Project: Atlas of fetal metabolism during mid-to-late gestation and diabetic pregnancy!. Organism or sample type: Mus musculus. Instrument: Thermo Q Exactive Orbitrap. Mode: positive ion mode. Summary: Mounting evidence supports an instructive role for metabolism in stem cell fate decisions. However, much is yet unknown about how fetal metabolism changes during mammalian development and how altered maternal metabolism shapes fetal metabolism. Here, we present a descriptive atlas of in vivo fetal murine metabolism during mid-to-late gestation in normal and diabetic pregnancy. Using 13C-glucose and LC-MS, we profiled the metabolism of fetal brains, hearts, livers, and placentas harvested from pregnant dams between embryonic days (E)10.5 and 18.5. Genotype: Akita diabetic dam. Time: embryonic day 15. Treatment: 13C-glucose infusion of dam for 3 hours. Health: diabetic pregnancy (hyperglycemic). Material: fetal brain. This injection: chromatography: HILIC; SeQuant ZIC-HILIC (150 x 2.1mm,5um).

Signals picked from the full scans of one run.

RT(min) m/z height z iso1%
21.00 280.9819 5.5e3 - -
21.00 340.0268 5.3e3 - -
21.00 127.0748 4.4e3 - -
21.05 240.0467 6.4e3 - -
21.05 382.1980 6.2e3 - -
21.05 292.9062 5.5e3 - -
21.05 458.8828 5.0e3 - -
21.05 187.1318 4.8e3 - -
21.05 232.1169 4.2e3 - -
21.11 212.0898 1.2e5 - -
21.11 297.9582 3.0e4 - -
21.11 296.9241 3.0e4 - -
21.11 274.9922 2.9e4 - -
21.11 145.0180 2.2e4 - -
21.11 212.1351 2.1e4 - -
21.11 212.1135 1.5e4 - -
21.11 215.9723 1.4e4 - -
21.11 437.8953 7.3e3 - -
21.11 198.0156 5.5e3 - -
21.11 150.0258 5.0e3 - -
21.11 298.9201 5.0e3 - -
21.11 341.9357 4.7e3 - -
21.11 142.0968 4.4e3 - -
21.11 199.0133 4.1e3 - -
21.11 84.0809 3.9e3 - -
21.11 226.1786 3.7e3 - -
21.17 212.0631 3.5e4 - -
21.17 212.0730 1.8e4 - -
21.17 432.8845 3.9e3 - -
21.23 212.1161 1.6e4 - -
21.23 362.8954 1.1e4 - -
21.23 221.0728 3.7e3 - -
21.28 156.0019 1.3e4 - -
21.28 221.0160 8.7e3 - -
21.28 262.9366 8.7e3 - -
21.28 144.0422 6.6e3 - -
21.28 538.8360 5.9e3 - -
21.28 250.9318 5.7e3 - -
21.28 260.9416 5.7e3 - -
21.28 275.9764 5.5e3 - -
21.28 338.8925 4.9e3 - -
21.34 374.9010 2.7e4 - -
21.34 120.0232 1.7e4 - -
21.34 212.1387 8.8e3 - -
21.34 257.9658 7.9e3 - -
21.34 278.9262 7.1e3 - -
21.34 118.0052 6.5e3 - -
21.34 200.9497 5.8e3 - -
21.34 239.9308 5.3e3 - -
21.34 100.0242 5.0e3 - -
21.34 161.0492 4.5e3 - -
21.40 212.1754 3.1e4 - -
21.40 102.0128 7.6e3 - -
21.40 213.1303 3.7e3 - -
21.46 164.0660 9.4e4 - -
21.46 195.9818 4.0e4 - -
21.46 142.0048 2.6e4 - -
21.46 251.9766 2.4e4 - -
21.46 178.9677 1.6e4 - -
21.46 384.9030 8.0e3 - -
21.46 245.0185 6.5e3 - -
21.46 159.0068 6.4e3 - -
21.46 140.0205 6.3e3 - -
21.46 384.2185 4.2e3 - -
21.52 273.9583 6.6e4 - -
21.52 218.9473 2.4e4 - -
21.52 166.0635 1.5e4 - -
21.52 212.0498 1.5e4 - -
21.52 162.0697 1.2e4 - -
21.52 125.0374 8.9e3 - -
21.52 306.9265 7.0e3 - -
21.52 191.0265 5.2e3 - -
21.52 288.1939 4.9e3 - -
21.52 142.0510 4.5e3 - -
21.52 216.1584 4.3e3 - -
21.52 234.0886 4.2e3 - -
21.52 224.0746 4.2e3 - -
21.58 197.0158 8.7e4 - -
21.58 212.0090 1.3e4 3 43
21.58 206.1014 5.7e3 - -
21.58 314.1773 4.7e3 - -
21.58 284.9186 4.3e3 - -
21.58 215.0149 4.0e3 - -
21.63 219.9700 8.1e3 - -
21.63 138.0698 5.9e3 - -
21.63 134.0804 5.2e3 - -
21.63 145.0852 4.1e3 - -
21.69 274.9423 2.3e4 - -
21.69 216.0468 1.1e4 - -
21.69 180.0019 1.1e4 - -
21.69 222.9451 9.2e3 - -
21.69 174.0124 8.8e3 - -
21.69 217.9485 7.4e3 - -
21.69 256.9818 7.1e3 - -
21.69 419.9125 6.6e3 - -
21.69 171.0873 4.9e3 - -
21.69 193.1424 4.9e3 - -
21.69 354.0334 4.5e3 - -
21.69 331.9423 4.5e3 - -
21.75 196.9658 1.4e4 - -
21.75 247.9814 1.1e4 - -
21.75 124.0406 8.3e3 - -
21.75 294.0234 8.0e3 - -
21.75 274.9577 7.7e3 - -
21.75 337.9384 7.2e3 - -
21.75 360.9000 6.7e3 - -
21.75 281.9689 5.4e3 - -
21.75 188.0236 5.2e3 - -
21.75 239.1475 4.7e3 - -
21.81 197.9999 3.5e4 - -
21.81 321.9108 7.1e3 - -
21.81 84.0809 4.9e3 - -
21.81 187.1067 4.7e3 - -
21.81 100.0392 4.1e3 - -
21.81 244.2255 4.1e3 - -
21.81 183.1370 3.9e3 - -
21.81 172.1089 3.6e3 - -
21.86 212.1301 3.6e4 - -
21.86 97.9913 3.6e4 - -
21.86 95.0396 1.3e4 - -
21.86 325.9586 6.1e3 - -
21.86 211.8468 5.5e3 - -
21.86 213.0632 5.4e3 - -
21.86 263.9591 4.7e3 - -
21.86 104.0589 4.0e3 - -
21.86 134.0441 3.6e3 - -
21.92 233.9663 1.9e4 - -
21.92 260.9960 8.4e3 - -
21.92 143.0295 6.0e3 - -
21.92 226.0963 5.5e3 - -
21.92 251.9921 4.6e3 - -
21.92 101.0708 3.9e3 - -
21.98 250.9927 3.6e4 - -
21.98 359.9196 9.0e3 - -
21.98 403.9352 7.0e3 - -
21.98 197.1525 4.9e3 - -
22.04 294.0541 5.9e3 - -
22.04 275.9550 5.7e3 - -
22.09 212.1184 1.3e4 - -
22.09 157.0276 1.2e4 - -
22.09 199.9789 1.1e4 - -
22.09 212.3397 6.2e3 - -
22.09 179.0095 5.1e3 - -
22.09 116.1066 4.1e3 - -
22.15 119.0392 1.3e5 - -
22.15 300.9213 1.3e4 - -
22.15 203.9926 6.7e3 - -
22.15 375.9230 6.1e3 - -
22.15 347.9792 5.3e3 - -
22.15 314.0473 4.2e3 - -
22.21 212.0114 3.8e4 - -
22.21 199.9949 1.7e4 - -
22.21 212.0526 1.7e4 - -
22.21 164.0238 5.8e3 - -
22.21 254.0621 5.8e3 - -
22.21 239.1476 5.8e3 - -
22.21 84.0445 5.1e3 - -
22.21 214.9380 4.1e3 - -
22.27 173.0160 3.0e4 - -
22.27 163.0285 2.3e4 - -
22.27 162.0444 1.3e4 - -
22.27 277.9558 1.2e4 - -
22.27 116.0015 6.5e3 - -
22.27 352.9351 5.1e3 - -
22.27 585.9870 4.3e3 - -
22.27 251.9920 3.6e3 - -
22.33 174.0000 3.0e4 - -
22.33 180.0434 2.4e4 - -
22.33 212.0713 1.9e4 - -
22.33 269.0029 1.6e4 - -
22.33 165.0666 1.1e4 - -
22.33 168.0429 8.6e3 - -
22.33 282.9234 7.8e3 - -
22.33 203.0053 6.4e3 - -
22.33 271.0887 6.3e3 - -
22.33 188.0909 5.5e3 - -
22.39 121.0184 2.7e4 - -
22.39 180.0856 6.0e3 - -
22.39 218.9830 6.0e3 - -
22.39 137.9795 4.2e3 - -
22.39 100.0242 3.5e3 - -
22.44 139.0286 1.3e4 - -
22.44 198.0959 9.4e3 - -
22.44 437.9222 5.3e3 - -
22.44 205.1173 4.7e3 - -
22.44 371.3132 4.4e3 - -
22.50 139.0172 1.2e5 - -
22.50 166.0453 6.0e4 1 13
22.50 182.0227 5.8e4 - -
22.50 195.9761 2.1e4 - -
22.50 140.9964 1.7e4 - -
22.50 282.9713 1.1e4 - -
22.50 196.1168 6.6e3 - -
22.50 165.0696 5.3e3 - -
22.50 335.9048 4.9e3 - -
22.50 232.1167 4.6e3 - -
22.50 299.9545 4.5e3 - -
22.50 445.0526 4.5e3 - -
22.50 215.1561 3.8e3 - -
22.56 212.1023 4.5e4 - -
22.56 96.9572 1.5e4 - -
22.56 124.0034 5.2e3 - -
22.56 217.0057 4.5e3 - -
22.56 189.1220 4.4e3 - -
22.62 141.0501 3.7e4 - -
22.62 122.0058 3.7e4 - -
22.62 200.9309 1.1e4 - -
22.62 239.9626 1.1e4 - -
22.62 197.0079 1.1e4 - -
22.62 260.9105 5.6e3 - -
22.62 234.0884 3.7e3 - -
22.68 202.9206 5.5e4 - -
22.68 137.9831 5.0e4 - -
22.68 135.0660 4.8e4 - -
22.68 186.9430 4.2e4 - -
22.68 162.9282 4.0e4 - -
22.68 120.9718 3.7e4 - -
22.68 203.9547 3.1e4 - -
22.68 212.1781 2.3e4 - -
22.68 291.0667 2.2e4 - -
22.68 136.9491 2.1e4 - -
22.68 274.0553 2.1e4 - -
22.68 290.0328 2.1e4 - -
22.68 275.0893 1.7e4 - -
22.68 268.8917 1.6e4 - -
22.68 163.0320 1.4e4 - -
22.68 356.0037 1.2e4 - -
22.68 304.9349 8.5e3 - -
22.68 261.9444 7.5e3 - -
22.68 292.9064 7.1e3 - -
22.68 188.9405 6.5e3 - -
22.68 143.0477 6.0e3 - -
22.73 128.9530 1.0e5 - -
22.73 256.0574 5.2e4 - -
22.73 212.1167 1.7e4 - -
22.73 166.9741 1.5e4 - -
22.73 126.0520 1.4e4 - -
22.73 234.9165 1.2e4 - -
22.73 202.0675 1.1e4 - -
22.73 340.0392 9.9e3 - -
22.79 212.0856 8.2e4 - -
22.79 212.0832 7.9e4 - -
22.79 212.0802 3.1e4 - -
22.79 212.1373 2.1e4 - -
22.79 212.0323 2.1e4 - -
22.79 296.0495 1.5e4 - -
22.79 173.1276 1.5e4 - -
22.79 373.9428 1.4e4 - -
22.84 432.2354 1.2e5 1 26
22.84 304.2464 5.2e4 - -
22.84 351.9351 4.0e4 - -
22.84 318.2983 3.5e4 - -
22.84 346.9797 3.1e4 - -
22.84 394.3503 2.3e4 - -
22.84 217.1784 2.2e4 - -
22.84 418.8905 2.2e4 - -
22.84 378.8982 2.0e4 - -
22.84 316.2826 1.7e4 - -
22.84 452.8787 1.7e4 - -
22.84 335.1554 1.5e4 - -
22.84 232.1894 1.5e4 - -
22.84 299.2563 1.4e4 - -
22.84 287.2201 1.3e4 - -
22.84 482.4020 1.3e4 - -
22.84 346.3293 1.2e4 - -
22.84 240.1947 1.2e4 - -
22.84 380.3346 1.2e4 - -
22.84 293.2203 1.2e4 - -
22.84 251.1261 1.2e4 - -
22.84 424.3606 1.1e4 - -
22.84 270.2410 1.0e4 - -
22.84 298.2723 1.0e4 - -
22.89 149.0226 2.1e5 1 8
22.89 290.2672 1.8e5 1 16
22.89 447.9119 1.2e5 - -
22.89 383.2152 9.9e4 1 23
22.89 430.8855 9.6e4 - -
22.89 278.2098 9.2e4 1 18
22.89 449.9090 9.1e4 - -
22.89 212.1272 8.3e4 - -
22.89 415.2089 8.1e4 1 28
22.89 205.0849 7.1e4 - -
22.89 432.8825 7.1e4 - -
22.89 445.9150 6.1e4 - -
22.89 330.1679 6.0e4 1 19
22.89 329.0030 5.9e4 - -
22.89 212.1044 5.9e4 - -
22.89 327.0060 5.7e4 - -
22.89 428.8884 5.4e4 - -
22.89 272.2568 5.3e4 - -
22.89 214.1789 4.7e4 - -
22.89 332.2774 4.6e4 - -
22.89 295.2362 4.5e4 - -
22.89 258.2412 4.3e4 - -
22.89 315.2510 4.2e4 - -
22.89 451.9059 4.0e4 - -
22.89 223.0952 3.8e4 - -
22.89 215.0929 3.7e4 - -
22.89 258.2048 3.7e4 - -
22.89 300.2879 3.6e4 - -
22.89 244.2256 3.6e4 - -
22.89 330.2155 3.3e4 - -
22.89 288.2515 3.3e4 - -
22.89 381.2950 3.0e4 - -
22.89 353.2640 2.9e4 - -
22.89 434.8795 2.9e4 - -
22.89 423.2466 2.9e4 - -
22.89 222.1477 2.8e4 - -
22.89 267.2049 2.7e4 - -
22.89 370.2313 2.7e4 - -
22.89 212.1075 2.5e4 - -
22.89 216.1947 2.3e4 - -
22.89 306.2983 2.2e4 - -
22.89 310.1992 2.1e4 - -
22.89 350.3243 2.1e4 - -
22.89 313.1884 2.1e4 - -
22.89 331.0001 2.0e4 - -
22.89 249.1842 2.0e4 - -
22.89 336.3239 2.0e4 - -
22.89 438.3763 1.9e4 - -
22.89 255.2305 1.9e4 - -
22.89 262.2363 1.9e4 - -
22.89 376.3398 1.8e4 - -
22.89 227.1991 1.8e4 - -
22.89 328.1998 1.8e4 - -
22.89 230.2099 1.8e4 - -
22.89 348.3086 1.7e4 - -
22.89 166.0854 1.7e4 - -
22.89 286.1996 1.6e4 - -
22.89 91.0543 1.6e4 - -
22.89 408.3660 1.6e4 - -
22.89 243.1364 1.5e4 - -
22.89 286.2724 1.5e4 - -
22.89 163.0745 1.5e4 - -
22.89 242.2099 1.5e4 - -
22.89 246.1949 1.5e4 - -
22.89 212.1105 1.4e4 - -
22.89 184.1324 1.4e4 - -
22.89 399.2483 1.2e4 - -
22.89 283.2614 1.2e4 - -
22.89 318.9369 1.2e4 - -
22.89 209.1890 1.2e4 - -
22.89 122.0807 1.2e4 - -
22.89 225.1836 1.2e4 - -
22.89 388.2091 1.1e4 - -
22.89 212.0491 1.1e4 - -
22.89 316.1863 1.1e4 - -
22.89 175.1471 1.1e4 - -
22.89 236.1629 1.1e4 - -
22.89 188.1637 1.0e4 - -
22.89 179.1056 1.0e4 - -
22.89 421.1706 1.0e4 - -
22.89 239.1270 9.9e3 - -
22.89 268.1888 9.7e3 - -
22.89 311.9429 9.4e3 - -
22.95 400.2418 2.0e5 1 21
22.95 238.1787 1.2e5 1 13
22.95 250.1788 9.9e4 1 13
22.95 117.0696 9.9e4 1 13
22.95 680.4761 8.2e4 1 44
22.95 158.1532 8.1e4 - -
22.95 200.1635 5.4e4 - -
22.95 405.1971 5.1e4 - -
22.95 190.0489 4.9e4 - -
22.95 406.2199 3.8e4 - -
22.95 186.1843 3.6e4 - -
22.95 256.2255 3.2e4 - -
22.95 211.1683 3.2e4 - -
22.95 297.1579 2.9e4 - -
22.95 224.1998 2.7e4 - -
22.95 355.3659 2.5e4 - -
22.95 241.0844 2.4e4 - -
22.95 375.9350 2.4e4 - -
22.95 353.2047 2.4e4 - -
22.95 198.1844 2.4e4 - -
22.95 225.1947 2.3e4 - -
22.95 261.1580 2.3e4 - -
22.95 219.0977 2.2e4 - -
22.95 212.0142 2.1e4 - -
22.95 327.0761 2.0e4 - -
22.95 251.1741 1.9e4 - -
22.95 177.1264 1.9e4 - -
22.95 144.1376 1.9e4 - -
22.95 91.0537 1.8e4 - -
22.95 663.4492 1.8e4 - -
22.95 226.1786 1.8e4 - -
22.95 161.0953 1.7e4 - -
22.95 545.9958 1.7e4 - -
22.95 194.1529 1.6e4 - -
22.95 370.9799 1.6e4 - -
22.95 174.1480 1.6e4 - -
22.95 193.1577 1.5e4 - -
22.95 310.3086 1.5e4 - -
22.95 336.1786 1.4e4 - -
22.95 201.1840 1.4e4 - -
22.95 270.2776 1.4e4 - -
22.95 182.1166 1.4e4 - -
22.95 162.1116 1.4e4 - -
22.95 284.1950 1.4e4 - -
22.95 201.1585 1.3e4 - -
